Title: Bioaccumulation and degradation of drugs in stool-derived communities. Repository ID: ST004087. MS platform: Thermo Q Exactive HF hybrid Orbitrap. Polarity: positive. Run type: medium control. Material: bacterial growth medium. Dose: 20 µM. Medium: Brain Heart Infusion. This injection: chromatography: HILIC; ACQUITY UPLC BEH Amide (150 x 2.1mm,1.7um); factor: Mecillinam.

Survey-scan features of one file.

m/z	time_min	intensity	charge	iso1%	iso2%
169.0609	1.65	2.2e6	-	-	-
100.1081	1.65	2.0e6	-	-	-
212.1282	1.65	1.2e6	-	-	-
119.0354	1.65	9.6e5	-	-	-
100.1065	1.65	8.2e5	-	-	-
116.1072	1.65	5.8e5	-	-	-
541.1229	1.65	5.4e5	-	-	-
158.0925	1.65	5.2e5	-	-	-
328.9154	1.65	5.0e5	-	-	-
136.5076	1.65	5.0e5	-	-	-
135.6183	1.65	4.8e5	-	-	-
352.1731	1.65	4.4e5	-	-	-
103.0545	1.65	4.4e5	-	-	-
84.0451	1.65	4.2e5	-	-	-
187.0908	1.65	4.0e5	-	-	-
383.1674	1.65	3.8e5	-	-	-
244.1183	1.65	3.6e5	-	-	-
195.1129	1.66	1.8e6	1	16	-
217.1184	1.66	1.1e6	-	-	-
340.1693	1.66	8.1e5	-	-	-
115.0869	1.66	7.4e5	-	-	-
457.2658	1.66	5.5e5	-	-	-
100.1201	1.66	4.2e5	-	-	-
482.1332	1.66	4.0e5	-	-	-
536.3080	1.66	3.7e5	-	-	-
113.1076	1.66	1.4e6	-	-	-
171.1128	1.66	9.0e5	-	-	-
264.1377	1.66	8.4e5	-	-	-
285.1441	1.66	6.8e5	-	-	-
99.0557	1.66	5.1e5	-	-	-
293.1472	1.66	4.3e5	-	-	-
148.0869	1.66	3.9e5	-	-	-
83.0860	1.66	3.6e5	-	-	-
97.0764	1.67	2.7e6	-	-	-
379.1725	1.67	2.4e6	1	16	-
229.1183	1.67	2.0e6	1	15	-
186.0874	1.68	4.7e6	-	-	-
258.1350	1.68	1.6e6	-	-	-
241.0618	1.68	1.2e6	-	-	-
175.0017	1.68	9.4e5	-	-	-
281.0333	1.68	7.5e5	-	-	-
101.1188	1.68	6.2e5	-	-	-
377.1005	1.68	5.8e5	-	-	-
189.1135	1.68	5.2e5	-	-	-
279.1169	1.68	4.5e5	-	-	-
175.1191	1.68	4.2e5	-	-	-
257.0358	1.68	4.1e5	-	-	-
299.1240	1.68	3.6e5	-	-	-
159.0278	1.68	4.5e6	-	-	-
273.0845	1.68	4.1e6	1	14	-
155.0816	1.68	2.8e6	-	-	-
113.0348	1.68	1.9e6	-	-	-
295.0664	1.68	1.3e6	-	-	-
215.1025	1.68	8.9e5	-	-	-
253.1549	1.68	5.1e5	-	-	-
95.0495	1.68	4.1e5	-	-	-
355.1183	1.68	3.7e5	-	-	-
60.0450	1.69	4.6e6	-	-	-
111.0556	1.69	3.0e6	-	-	-
236.1507	1.69	1.6e6	-	-	-
101.1095	1.69	1.6e6	-	-	-
213.1234	1.69	1.4e6	-	-	-
192.1596	1.69	1.4e6	-	-	-
345.0017	1.69	1.2e6	-	-	-
128.0820	1.69	1.2e6	-	-	-
211.1441	1.69	1.2e6	-	-	-
170.0925	1.69	1.0e6	-	-	-
245.0769	1.69	9.8e5	-	-	-
277.9972	1.69	7.5e5	-	-	-
257.1498	1.69	6.9e5	-	-	-
216.1019	1.69	6.0e5	-	-	-
318.1847	1.69	5.7e5	-	-	-
415.1976	1.69	5.0e5	-	-	-
194.0813	1.69	4.7e5	-	-	-
327.0083	1.69	4.5e5	-	-	-
138.0430	1.70	2.8e6	-	-	-
102.1029	1.70	2.7e6	-	-	-
120.0558	1.70	2.6e6	-	-	-
118.1229	1.70	1.7e6	-	-	-
182.1037	1.70	1.6e6	-	-	-
236.9706	1.70	1.1e6	-	-	-
225.1598	1.70	1.1e6	-	-	-
486.1769	1.70	9.5e5	-	-	-
267.1705	1.70	6.7e5	-	-	-
340.0228	1.70	4.9e5	-	-	-
188.1645	1.70	4.4e5	-	-	-
260.1858	1.70	4.2e5	-	-	-
211.0902	1.70	3.9e5	-	-	-
210.0584	1.70	3.8e5	-	-	-
207.1128	1.70	3.7e5	-	-	-
168.0656	1.70	3.5e5	-	-	-
147.0748	1.70	3.5e5	-	-	-
612.3501	1.70	3.5e5	-	-	-
161.1075	1.70	8.5e5	-	-	-
237.0967	1.70	7.4e5	-	-	-
259.0791	1.70	7.3e5	-	-	-
165.0790	1.70	5.3e5	-	-	-
195.0991	1.70	4.7e5	-	-	-
133.0610	1.70	4.7e5	-	-	-
278.1137	1.71	2.6e6	-	-	-
254.1234	1.71	2.1e6	-	-	-
144.0808	1.71	2.0e6	-	-	-
458.0623	1.71	1.0e6	-	-	-
282.1546	1.71	7.7e5	-	-	-
163.0602	1.71	6.9e5	-	-	-
297.1457	1.71	6.4e5	-	-	-
566.0928	1.71	5.7e5	-	-	-
134.0714	1.71	4.1e5	-	-	-
67.0264	1.72	4.6e6	-	-	-
146.0713	1.72	3.2e6	-	-	-
368.0290	1.72	2.8e6	1	19	-
284.1395	1.72	2.7e6	-	-	-
363.0499	1.72	2.5e6	-	-	-
467.1997	1.72	8.9e5	-	-	-
301.1548	1.72	8.1e5	-	-	-
302.1137	1.72	7.8e5	-	-	-
274.2741	1.72	7.1e5	-	-	-
163.0867	1.72	7.0e5	-	-	-
67.2762	1.72	7.0e5	-	-	-
185.1285	1.72	5.6e5	-	-	-
144.1132	1.72	5.5e5	-	-	-
346.1871	1.72	5.1e5	-	-	-
302.1711	1.72	4.7e5	-	-	-
145.0609	1.72	4.6e5	-	-	-
152.0707	1.72	4.4e5	-	-	-
231.1340	1.72	3.7e5	-	-	-
101.0343	1.72	3.7e5	-	-	-
350.1559	1.72	9.5e5	-	-	-
137.0589	1.72	8.4e5	-	-	-
137.0154	1.72	5.3e5	-	-	-
222.0850	1.72	5.1e5	-	-	-
87.0921	1.72	5.1e5	-	-	-
98.5124	1.73	2.4e6	-	-	-
136.0757	1.73	1.3e6	-	-	-
319.1618	1.73	9.2e5	-	-	-
141.0006	1.73	8.5e5	-	-	-
213.1710	1.73	8.5e5	-	-	-
382.1665	1.73	7.0e5	-	-	-
110.0203	1.73	3.7e6	-	-	-
128.1072	1.73	3.2e6	-	-	-
160.1081	1.73	1.9e6	-	-	-
313.1618	1.73	9.5e5	-	-	-
186.1238	1.73	8.9e5	-	-	-
124.0758	1.73	7.2e5	-	-	-
89.5072	1.73	6.7e5	-	-	-
522.1032	1.74	2.2e6	1	24	-
113.7260	1.74	1.9e6	-	-	-
229.0973	1.74	1.4e6	-	-	-
268.1309	1.74	1.3e6	-	-	-
213.0870	1.74	1.1e6	-	-	-
296.0328	1.74	1.1e6	-	-	-
195.1606	1.74	9.6e5	-	-	-
269.3382	1.74	8.0e5	-	-	-
67.2772	1.74	5.5e5	-	-	-
193.0642	1.74	5.5e5	-	-	-
130.1592	1.74	5.4e5	-	-	-
111.0204	1.74	5.0e5	-	-	-
92.0373	1.74	4.7e5	-	-	-
116.1436	1.75	2.2e6	-	-	-
268.0278	1.75	1.4e6	-	-	-
201.0871	1.75	1.4e6	-	-	-
589.1201	1.75	1.2e6	-	-	-
215.0931	1.75	4.3e6	-	-	-
230.1441	1.75	3.9e6	-	-	-
435.0823	1.75	1.6e6	-	-	-
213.1347	1.75	7.1e5	-	-	-
245.1284	1.75	6.9e5	-	-	-
87.1002	1.75	6.0e5	-	-	-
104.0698	1.76	1.1e6	-	-	-
96.0641	1.76	8.0e5	-	-	-
255.0175	1.77	1.2e6	-	-	-
202.1227	1.77	7.6e5	-	-	-
100.0874	1.77	7.1e5	-	-	-
70.0656	1.77	6.1e5	-	-	-
309.2283	1.77	5.3e5	-	-	-
136.0482	1.77	1.3e6	-	-	-
261.1446	1.77	1.3e6	-	-	-
440.1086	1.77	1.2e6	-	-	-
179.1179	1.77	1.0e6	-	-	-
327.0500	1.77	8.9e5	-	-	-
106.0689	1.79	3.2e6	-	-	-
292.1293	1.79	8.5e5	-	-	-
139.1231	1.79	6.8e5	-	-	-
181.9883	1.79	6.6e5	-	-	-
150.0584	1.79	4.7e5	-	-	-
89.0424	1.79	3.7e6	-	-	-
216.0855	1.79	1.8e6	-	-	-
158.0271	1.79	1.4e6	-	-	-
102.0917	1.80	3.0e6	-	-	-
312.1919	1.80	2.1e6	-	-	-
328.9154	1.80	8.2e5	-	-	-
104.4053	1.81	3.4e6	-	-	-
103.8104	1.81	3.1e6	3	28	-
127.0868	1.81	8.8e5	-	-	-
186.9809	1.81	6.2e5	-	-	-
168.1213	1.81	5.1e5	-	-	-
207.2068	1.82	3.0e6	-	-	-
81.0340	1.82	2.7e6	-	-	-
60.0814	1.82	1.8e6	-	-	-
188.1282	1.83	3.9e6	-	-	-
247.1189	1.83	6.6e5	-	-	-
103.8083	1.83	1.2e6	-	-	-
148.1139	1.83	7.0e5	-	-	-
156.1020	1.84	1.5e6	-	-	-
89.1158	1.84	6.3e5	-	-	-
147.1128	1.84	5.8e5	-	-	-
289.0117	1.84	5.7e5	-	-	-
72.0813	1.85	4.1e6	-	-	-
190.1074	1.85	2.3e6	-	-	-
251.1755	1.85	1.6e6	-	-	-
103.1315	1.85	9.7e5	-	-	-
125.0905	1.85	8.9e5	-	-	-
187.0865	1.85	8.1e5	-	-	-
311.1061	1.85	8.1e5	-	-	-
212.0917	1.85	5.8e5	-	-	-
247.1078	1.85	5.8e5	-	-	-
212.1031	1.85	5.5e5	-	-	-
246.1449	1.85	4.1e5	-	-	-
85.0764	1.85	3.9e6	-	-	-
157.1336	1.85	3.8e6	-	-	-
186.0761	1.85	2.8e6	-	-	-
747.3713	1.85	2.6e6	1	47	14
214.1186	1.85	2.4e6	-	-	-
180.1019	1.85	2.0e6	-	-	-
285.1598	1.85	1.4e6	-	-	-
208.1809	1.85	1.3e6	-	-	-
171.1128	1.85	6.8e5	-	-	-
604.2668	1.85	6.2e5	-	-	-
243.1451	1.85	5.8e5	-	-	-
609.3613	1.85	5.0e5	-	-	-
485.3088	1.85	4.0e5	-	-	-
289.1547	1.85	3.9e5	-	-	-
217.0643	1.85	3.5e5	-	-	-
230.1024	1.86	4.4e6	1	12	-
390.1760	1.86	8.0e5	-	-	-
170.0924	1.86	6.2e5	-	-	-
487.2764	1.86	6.0e5	1	51	-
270.0950	1.86	5.5e5	-	-	-
510.2927	1.86	5.4e5	-	-	-
254.1863	1.86	3.7e5	-	-	-
158.0925	1.87	1.7e6	-	-	-
272.1283	1.87	9.4e5	-	-	-
126.0551	1.87	7.4e5	-	-	-
469.2661	1.87	6.9e5	-	-	-
272.1606	1.87	5.0e5	-	-	-
123.0918	1.87	4.8e5	-	-	-
181.0972	1.87	4.3e5	-	-	-
154.1056	1.87	4.3e5	-	-	-
98.0716	1.87	4.1e5	-	-	-
206.1025	1.87	3.8e5	-	-	-
158.1541	1.87	3.7e5	-	-	-
90.0553	1.88	3.6e6	-	-	-
197.1285	1.88	3.6e6	1	12	-
88.0761	1.88	3.2e6	1	8	-
168.1020	1.88	1.6e6	1	15	-
104.0709	1.88	5.3e5	-	-	-
313.2122	1.88	4.7e5	-	-	-
413.2395	1.88	4.5e5	-	-	-
151.0754	1.88	2.1e6	-	-	-
267.1705	1.88	4.8e5	-	-	-
354.1659	1.88	4.3e5	-	-	-
198.1126	1.88	3.9e5	-	-	-
129.0660	1.88	3.7e5	-	-	-
249.1599	1.88	3.3e5	-	-	-
231.1339	1.89	1.0e6	-	-	-
86.0605	1.89	9.8e5	-	-	-
182.0812	1.89	9.4e5	-	-	-
220.1081	1.89	8.3e5	-	-	-
293.1132	1.89	8.1e5	-	-	-
219.1127	1.89	5.6e5	-	-	-
331.1976	1.89	4.5e5	-	-	-
307.1442	1.89	4.1e5	-	-	-
118.1228	1.89	4.1e5	-	-	-
244.2021	1.89	3.5e5	-	-	-
176.0918	1.90	1.3e6	-	-	-
378.2390	1.90	1.1e6	1	20	-
261.1234	1.90	1.1e6	-	-	-
264.1132	1.90	8.5e5	-	-	-
457.3385	1.90	7.4e5	1	34	-
80.0250	1.90	4.3e5	-	-	-
521.2244	1.90	4.0e5	-	-	-
369.2135	1.90	3.8e5	-	-	-
651.3705	1.90	3.7e5	-	-	-
505.2294	1.90	2.7e6	1	26	-
271.1438	1.90	1.0e6	1	16	-
416.3231	1.90	8.1e5	1	27	-
489.3075	1.90	7.2e5	1	34	-
310.2126	1.90	6.9e5	-	-	-
382.1836	1.90	5.8e5	-	-	-
328.1867	1.90	5.5e5	-	-	-
343.1288	1.90	4.6e5	-	-	-
269.1860	1.91	3.7e6	1	15	-
120.0809	1.91	2.1e6	-	-	-
237.1597	1.91	1.5e6	1	21	-
275.1026	1.91	1.2e6	1	16	-
329.0432	1.91	1.0e6	-	-	-
155.0815	1.91	1.0e6	-	-	-
398.2400	1.91	9.8e5	-	-	-
542.2823	1.91	9.7e5	1	31	-
455.3229	1.91	8.6e5	1	32	-
586.3815	1.91	8.3e5	1	32	-
305.1496	1.91	8.0e5	-	-	-
568.2978	1.91	7.7e5	1	34	-
651.2994	1.91	7.5e5	1	44	-
399.2239	1.91	7.4e5	-	-	-
520.2406	1.91	7.2e5	-	-	-
127.0868	1.91	6.9e5	-	-	-
347.1965	1.91	6.9e5	-	-	-
590.2831	1.91	5.9e5	1	30	-
224.1282	1.91	5.6e5	-	-	-
274.1761	1.91	5.3e5	-	-	-
324.1289	1.91	5.0e5	-	-	-
624.2462	1.91	4.9e5	1	46	-
503.2530	1.91	4.3e5	-	-	-
372.2245	1.91	4.1e5	-	-	-
239.1501	1.91	4.0e5	-	-	-
180.1131	1.91	3.9e5	-	-	-
136.0758	1.91	3.4e5	-	-	-
232.1543	1.92	2.4e6	-	-	-
324.2029	1.92	2.0e6	1	10	-
501.2713	1.92	9.0e5	-	-	-
287.1712	1.92	7.8e5	-	-	-
211.1077	1.92	7.2e5	-	-	-
140.1070	1.92	6.8e5	-	-	-
230.1155	1.92	6.2e5	-	-	-
113.0711	1.92	6.1e5	-	-	-
266.1863	1.92	5.8e5	-	-	-
372.2128	1.92	5.5e5	-	-	-
196.1445	1.92	5.3e5	-	-	-
370.0696	1.92	4.8e5	-	-	-
256.1332	1.92	4.6e5	-	-	-
84.0452	1.92	4.3e5	-	-	-
251.1006	1.92	4.0e5	-	-	-
375.1663	1.92	3.7e5	-	-	-
234.1336	1.92	3.4e5	-	-	-
507.2816	1.92	2.0e6	1	29	-
153.0407	1.92	1.8e6	-	-	-
169.2571	1.92	1.5e6	-	-	-
479.2117	1.92	1.2e6	1	23	-
324.0641	1.92	1.2e6	-	-	-
270.1448	1.92	1.2e6	-	-	-
68.1300	1.92	7.3e5	-	-	-
66.1159	1.92	7.0e5	-	-	-
511.1488	1.92	6.4e5	-	-	-
110.0603	1.92	6.1e5	-	-	-
312.1303	1.92	5.2e5	-	-	-
89.0601	1.92	4.5e5	-	-	-
406.1973	1.92	4.5e5	-	-	-
84.1263	1.92	4.2e5	-	-	-
337.2234	1.92	4.2e5	-	-	-
431.2653	1.92	4.0e5	-	-	-
188.1393	1.92	3.8e5	-	-	-
365.1820	1.93	3.7e6	1	20	-
206.0846	1.93	1.9e6	1	14	-
128.1071	1.93	1.9e6	-	-	-
427.2188	1.93	1.8e6	1	19	-
264.1343	1.93	1.6e6	1	15	-
134.0714	1.93	1.6e6	-	-	-
479.2615	1.93	1.1e6	1	19	-
203.0485	1.93	7.5e5	-	-	-
144.1019	1.93	5.7e5	-	-	-
275.1390	1.93	5.2e5	-	-	-
133.0721	1.93	4.7e5	-	-	-
554.2134	1.93	4.2e5	-	-	-
103.0545	1.93	3.9e5	-	-	-
222.1713	1.94	3.5e6	1	14	-
366.2022	1.94	6.9e5	-	-	-
322.1872	1.94	4.6e5	-	-	-
225.1598	1.94	4.1e5	-	-	-
192.1132	1.94	3.8e5	-	-	-
138.0914	1.94	3.8e6	1	6	-
473.2762	1.94	3.6e6	1	29	-
544.2405	1.94	2.3e6	1	31	-
205.0642	1.94	1.9e6	-	-	-
604.3343	1.94	8.2e5	1	28	-
114.0552	1.94	6.6e5	-	-	-
115.0868	1.94	6.2e5	-	-	-
141.0659	1.94	5.3e5	-	-	-
573.3035	1.94	5.1e5	-	-	-
641.3288	1.94	4.7e5	-	-	-
146.1288	1.94	4.4e5	-	-	-
228.1343	1.94	4.0e5	-	-	-
338.1823	1.94	3.9e5	-	-	-
374.1825	1.94	3.6e5	-	-	-
302.1711	1.94	3.4e5	-	-	-
125.0711	1.95	4.1e6	1	7	-
84.0812	1.95	3.1e6	-	-	-
203.1027	1.95	3.0e6	1	10	-
303.1703	1.95	2.0e6	1	20	-
262.0976	1.95	1.9e6	1	16	-
221.1033	1.95	1.5e6	1	13	-
242.1863	1.95	1.3e6	1	12	-
295.1289	1.95	1.1e6	-	-	-
170.1288	1.95	7.1e5	-	-	-
193.0972	1.95	5.5e5	-	-	-
574.2860	1.95	5.2e5	-	-	-
428.2505	1.95	4.9e5	-	-	-
443.3230	1.95	4.9e5	-	-	-
248.1394	1.95	4.9e5	-	-	-
275.1602	1.95	4.7e5	-	-	-
